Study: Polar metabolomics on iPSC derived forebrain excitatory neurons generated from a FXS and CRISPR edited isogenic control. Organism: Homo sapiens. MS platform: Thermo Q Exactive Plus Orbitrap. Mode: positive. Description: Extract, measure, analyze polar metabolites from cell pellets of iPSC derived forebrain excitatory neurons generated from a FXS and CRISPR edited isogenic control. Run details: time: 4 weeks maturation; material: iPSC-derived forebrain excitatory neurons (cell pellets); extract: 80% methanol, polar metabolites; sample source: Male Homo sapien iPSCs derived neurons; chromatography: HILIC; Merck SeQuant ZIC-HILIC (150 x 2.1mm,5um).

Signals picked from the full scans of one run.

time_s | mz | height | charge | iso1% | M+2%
431 | 138.091 | 5.1e4 | - | - | -
431 | 103.087 | 5.0e4 | - | - | -
431 | 129.139 | 5.0e4 | - | - | -
431 | 170.129 | 4.6e4 | - | - | -
431 | 576.193 | 4.3e4 | - | - | -
432 | 130.050 | 1.7e5 | - | - | -
432 | 333.169 | 1.6e5 | - | - | -
432 | 126.066 | 1.1e5 | - | - | -
432 | 124.041 | 8.0e4 | - | - | -
432 | 155.154 | 6.2e4 | - | - | -
432 | 139.988 | 5.9e4 | - | - | -
432 | 156.981 | 5.3e4 | - | - | -
432 | 111.044 | 5.1e4 | - | - | -
432 | 215.158 | 4.2e4 | - | - | -
432 | 101.116 | 4.0e4 | - | - | -
434 | 112.087 | 3.9e5 | - | - | -
434 | 220.040 | 1.0e5 | - | - | -
434 | 157.989 | 9.5e4 | - | - | -
434 | 150.077 | 7.5e4 | - | - | -
434 | 212.033 | 7.2e4 | - | - | -
434 | 223.154 | 6.2e4 | - | - | -
434 | 115.964 | 5.8e4 | - | - | -
434 | 188.071 | 5.4e4 | - | - | -
434 | 205.097 | 5.4e4 | - | - | -
434 | 133.101 | 5.4e4 | - | - | -
434 | 204.066 | 5.1e4 | - | - | -
434 | 126.103 | 5.1e4 | - | - | -
434 | 142.123 | 4.9e4 | - | - | -
434 | 167.081 | 3.7e4 | - | - | -
434 | 136.112 | 3.6e4 | - | - | -
434 | 166.064 | 3.5e4 | - | - | -
434 | 89.060 | 3.2e4 | - | - | -
435 | 125.082 | 1.2e5 | - | - | -
435 | 164.930 | 1.1e5 | - | - | -
435 | 136.087 | 1.1e5 | - | - | -
435 | 232.040 | 9.8e4 | - | - | -
435 | 141.066 | 8.6e4 | - | - | -
435 | 99.092 | 8.1e4 | - | - | -
435 | 158.986 | 7.9e4 | - | - | -
435 | 162.124 | 7.7e4 | - | - | -
